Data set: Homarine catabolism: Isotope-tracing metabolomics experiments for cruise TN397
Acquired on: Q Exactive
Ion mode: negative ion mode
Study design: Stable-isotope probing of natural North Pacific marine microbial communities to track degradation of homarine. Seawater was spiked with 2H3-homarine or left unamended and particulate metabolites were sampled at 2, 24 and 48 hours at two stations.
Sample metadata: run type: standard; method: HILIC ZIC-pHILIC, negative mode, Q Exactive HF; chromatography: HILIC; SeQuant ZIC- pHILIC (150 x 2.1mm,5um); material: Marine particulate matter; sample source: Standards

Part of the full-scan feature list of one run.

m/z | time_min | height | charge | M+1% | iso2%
61.0269 | 19.68 | 7.9e4 | - | - | -
131.0817 | 19.68 | 7.4e4 | - | - | -
102.0186 | 19.68 | 5.3e4 | - | - | -
167.0455 | 19.68 | 4.3e4 | - | - | -
181.0728 | 19.68 | 4.2e4 | - | - | -
97.0396 | 19.71 | 4.9e5 | - | - | -
143.0706 | 19.71 | 4.2e4 | - | - | -
96.9687 | 19.73 | 2.4e5 | - | - | -
83.0321 | 19.73 | 4.8e4 | - | - | -
172.0705 | 19.73 | 4.2e4 | - | - | -
152.0823 | 19.75 | 4.1e4 | - | - | -
172.0510 | 19.76 | 8.7e4 | - | - | -
170.0467 | 19.76 | 5.9e4 | - | - | -
132.0388 | 19.76 | 5.9e4 | - | - | -
103.0291 | 19.76 | 4.9e4 | - | - | -
218.0681 | 19.76 | 4.8e4 | - | - | -
130.0402 | 19.78 | 5.7e5 | - | - | -
123.0554 | 19.78 | 4.4e5 | - | - | -
61.0267 | 19.78 | 7.9e4 | - | - | -
199.0622 | 19.78 | 7.7e4 | - | - | -
243.1002 | 19.78 | 6.1e4 | - | - | -
157.0115 | 19.79 | 4.9e4 | - | - | -
219.0886 | 19.79 | 4.9e4 | - | - | -
201.0892 | 19.79 | 4.2e4 | - | - | -
123.0554 | 19.82 | 5.8e5 | - | - | -
97.0396 | 19.82 | 5.7e5 | - | - | -
150.0666 | 19.82 | 5.5e5 | 1 | 8 | -
162.0667 | 19.82 | 4.2e5 | - | - | -
147.0669 | 19.82 | 3.8e5 | - | - | -
125.0347 | 19.82 | 3.7e5 | - | - | -
186.0781 | 19.82 | 2.9e5 | - | - | -
137.0348 | 19.82 | 2.9e5 | - | - | -
89.0134 | 19.82 | 2.8e5 | - | - | -
119.0241 | 19.82 | 2.7e5 | - | - | -
144.0559 | 19.82 | 2.3e5 | - | - | -
96.0557 | 19.82 | 2.3e5 | - | - | -
101.0598 | 19.82 | 1.9e5 | - | - | -
198.0783 | 19.82 | 1.8e5 | - | - | -
117.0199 | 19.82 | 1.7e5 | - | - | -
158.0466 | 19.82 | 1.5e5 | - | - | -
119.0605 | 19.82 | 1.4e5 | - | - | -
165.0776 | 19.82 | 1.3e5 | - | - | -
176.0824 | 19.82 | 1.2e5 | - | - | -
143.0355 | 19.82 | 1.1e5 | - | - | -
94.0400 | 19.82 | 1.1e5 | - | - | -
203.0572 | 19.82 | 7.3e4 | - | - | -
69.0163 | 19.82 | 6.6e4 | - | - | -
241.0845 | 19.82 | 6.4e4 | - | - | -
124.0394 | 19.82 | 5.4e4 | - | - | -
255.1004 | 19.82 | 5.2e4 | - | - | -
256.9470 | 19.88 | 4.3e4 | - | - | -
159.0670 | 19.90 | 4.8e5 | - | - | -
108.0193 | 19.90 | 4.8e5 | - | - | -
160.0622 | 19.90 | 1.5e5 | - | - | -
68.0243 | 19.90 | 5.8e4 | - | - | -
223.0738 | 19.90 | 4.9e4 | - | - | -
76.0028 | 19.92 | 2.3e5 | - | - | -
153.0661 | 19.92 | 4.7e4 | - | - | -
82.9598 | 19.93 | 7.0e4 | - | - | -
283.2647 | 19.93 | 5.2e4 | - | - | -
218.0681 | 19.93 | 4.4e4 | - | - | -
99.0189 | 19.96 | 4.1e5 | - | - | -
61.0174 | 19.96 | 2.8e5 | - | - | -
61.0270 | 19.96 | 9.1e4 | - | - | -
119.0479 | 19.96 | 5.3e4 | - | - | -
164.0652 | 19.98 | 7.5e4 | - | - | -
135.0385 | 19.98 | 6.6e4 | - | - | -
215.0936 | 19.98 | 5.7e4 | - | - | -
96.0318 | 19.98 | 5.4e4 | - | - | -
114.0551 | 19.98 | 5.2e4 | - | - | -
163.0506 | 19.98 | 4.2e4 | - | - | -
174.0416 | 19.98 | 4.1e4 | - | - | -
213.0733 | 19.99 | 5.3e4 | - | - | -
155.0454 | 20.01 | 5.8e4 | - | - | -
132.9834 | 20.02 | 5.3e5 | - | - | -
232.0840 | 20.06 | 5.4e4 | - | - | -
93.0003 | 20.06 | 5.2e4 | - | - | -
171.1385 | 20.07 | 4.8e4 | - | - | -
132.9834 | 20.09 | 5.2e5 | - | - | -
61.0272 | 20.09 | 6.2e4 | - | - | -
149.0461 | 20.12 | 3.4e5 | - | - | -
119.0241 | 20.12 | 2.8e5 | - | - | -
117.0199 | 20.12 | 1.3e5 | - | - | -
141.0297 | 20.12 | 7.8e4 | - | - | -
188.0938 | 20.12 | 5.7e4 | - | - | -
91.0120 | 20.12 | 4.8e4 | - | - | -
61.0366 | 20.12 | 4.6e4 | - | - | -
205.1596 | 20.12 | 4.3e4 | - | - | -
109.0033 | 20.13 | 5.3e4 | - | - | -
123.0667 | 20.13 | 4.4e4 | - | - | -
100.0393 | 20.15 | 1.5e5 | - | - | -
61.9982 | 20.15 | 1.1e5 | - | - | -
122.0238 | 20.15 | 4.2e4 | - | - | -
164.0572 | 20.16 | 6.2e4 | - | - | -
109.0509 | 20.16 | 5.4e4 | - | - | -
219.0886 | 20.16 | 5.3e4 | - | - | -
222.9298 | 20.18 | 5.0e4 | - | - | -
139.0140 | 20.18 | 4.5e4 | - | - | -
168.0772 | 20.19 | 7.5e4 | - | - | -
107.0604 | 20.19 | 5.2e4 | - | - | -
151.0699 | 20.19 | 4.9e4 | - | - | -
182.0468 | 20.19 | 4.7e4 | - | - | -
237.0895 | 20.19 | 4.2e4 | - | - | -
61.0367 | 20.21 | 6.5e4 | - | - | -
69.0163 | 20.23 | 5.8e4 | - | - | -
206.0682 | 20.23 | 5.5e4 | - | - | -
217.0729 | 20.23 | 5.2e4 | - | - | -
144.0195 | 20.23 | 5.0e4 | - | - | -
156.0407 | 20.23 | 4.7e4 | - | - | -
189.0415 | 20.23 | 4.6e4 | - | - | -
61.0269 | 20.24 | 7.7e4 | - | - | -
150.9587 | 20.24 | 6.5e4 | - | - | -
139.0617 | 20.24 | 5.5e4 | - | - | -
182.0566 | 20.24 | 5.0e4 | - | - | -
239.1054 | 20.24 | 5.0e4 | - | - | -
180.0409 | 20.24 | 4.7e4 | - | - | -
117.9277 | 20.24 | 4.6e4 | - | - | -
174.0416 | 20.24 | 4.6e4 | - | - | -
185.0464 | 20.26 | 6.6e4 | - | - | -
205.1595 | 20.26 | 5.2e4 | - | - | -
141.0199 | 20.26 | 4.5e4 | - | - | -
61.0031 | 20.27 | 1.6e5 | - | - | -
61.0359 | 20.27 | 1.1e5 | - | - | -
115.0058 | 20.29 | 7.7e4 | - | - | -
136.0143 | 20.29 | 4.9e4 | - | - | -
61.0096 | 20.32 | 5.5e4 | - | - | -
214.0808 | 20.32 | 5.3e4 | - | - | -
207.9530 | 20.32 | 5.3e4 | - | - | -
220.0838 | 20.33 | 5.4e4 | - | - | -
112.0142 | 20.35 | 5.7e4 | - | - | -
153.0662 | 20.35 | 5.3e4 | - | - | -
61.0175 | 20.37 | 2.0e5 | - | - | -
61.0269 | 20.38 | 8.8e4 | - | - | -
109.9410 | 20.38 | 8.8e4 | - | - | -
211.0737 | 20.38 | 6.1e4 | - | - | -
156.9424 | 20.40 | 5.1e4 | - | - | -
126.0187 | 20.40 | 4.2e4 | - | - | -
135.9442 | 20.43 | 4.3e5 | - | - | -
112.9846 | 20.43 | 6.1e4 | - | - | -
119.0435 | 20.43 | 5.6e4 | - | - | -
61.0103 | 20.43 | 5.5e4 | - | - | -
189.0414 | 20.43 | 5.0e4 | - | - | -
131.0434 | 20.46 | 6.3e4 | - | - | -
123.0554 | 20.47 | 4.5e5 | - | - | -
208.9497 | 20.49 | 8.3e4 | - | - | -
188.9542 | 20.49 | 4.2e4 | - | - | -
255.1004 | 20.50 | 5.2e4 | - | - | -
182.0467 | 20.50 | 4.2e4 | - | - | -
149.0826 | 20.50 | 4.1e4 | - | - | -
61.0166 | 20.52 | 5.5e5 | - | - | -
61.0266 | 20.52 | 8.1e4 | - | - | -
160.0703 | 20.52 | 5.0e4 | - | - | -
137.9397 | 20.54 | 2.2e5 | - | - | -
283.2646 | 20.55 | 6.5e4 | - | - | -
91.0210 | 20.57 | 2.5e5 | - | - | -
141.0006 | 20.57 | 5.4e4 | - | - | -
220.0838 | 20.57 | 4.6e4 | - | - | -
114.0551 | 20.57 | 4.2e4 | - | - | -
174.9405 | 20.57 | 4.1e4 | - | - | -
61.0047 | 20.60 | 6.5e4 | - | - | -
256.9470 | 20.60 | 6.4e4 | - | - | -
213.0734 | 20.60 | 5.5e4 | - | - | -
157.0115 | 20.60 | 4.7e4 | - | - | -
132.9834 | 20.61 | 5.9e5 | - | - | -
155.0356 | 20.61 | 9.2e4 | - | - | -
230.1048 | 20.61 | 6.2e4 | - | - | -
243.1002 | 20.61 | 4.9e4 | - | - | -
78.9178 | 20.61 | 4.5e4 | - | - | -
124.0507 | 20.63 | 5.5e5 | - | - | -
123.0554 | 20.63 | 5.5e5 | - | - | -
118.0401 | 20.63 | 5.2e5 | 1 | 10 | -
121.0510 | 20.63 | 5.2e5 | - | - | -
107.0434 | 20.63 | 5.1e5 | - | - | -
99.0189 | 20.63 | 4.3e5 | - | - | -
138.0301 | 20.63 | 1.8e5 | - | - | -
117.0448 | 20.63 | 9.8e4 | - | - | -
185.0464 | 20.63 | 5.7e4 | - | - | -
180.0410 | 20.63 | 5.5e4 | - | - | -
108.0323 | 20.63 | 5.5e4 | - | - | -
69.0163 | 20.63 | 4.7e4 | - | - | -
144.0195 | 20.63 | 4.7e4 | - | - | -
181.0726 | 20.63 | 4.4e4 | - | - | -
187.0733 | 20.63 | 4.4e4 | - | - | -
215.0937 | 20.63 | 4.2e4 | - | - | -
149.9620 | 20.64 | 6.1e4 | - | - | -
61.0019 | 20.67 | 1.6e5 | - | - | -
164.9388 | 20.71 | 4.1e4 | - | - | -
61.0269 | 20.72 | 7.9e4 | - | - | -
170.0466 | 20.72 | 6.0e4 | - | - | -
129.0450 | 20.72 | 5.0e4 | - | - | -
118.0400 | 20.74 | 4.5e5 | - | - | -
61.0174 | 20.74 | 2.5e5 | - | - | -
220.0838 | 20.75 | 5.1e4 | - | - | -
263.9121 | 20.75 | 4.4e4 | - | - | -
218.1046 | 20.75 | 4.2e4 | - | - | -
61.0167 | 20.77 | 5.2e5 | - | - | -
69.0163 | 20.80 | 6.9e4 | - | - | -
210.0593 | 20.80 | 5.1e4 | - | - | -
137.0711 | 20.81 | 5.1e4 | - | - | -
226.0734 | 20.81 | 5.1e4 | - | - | -
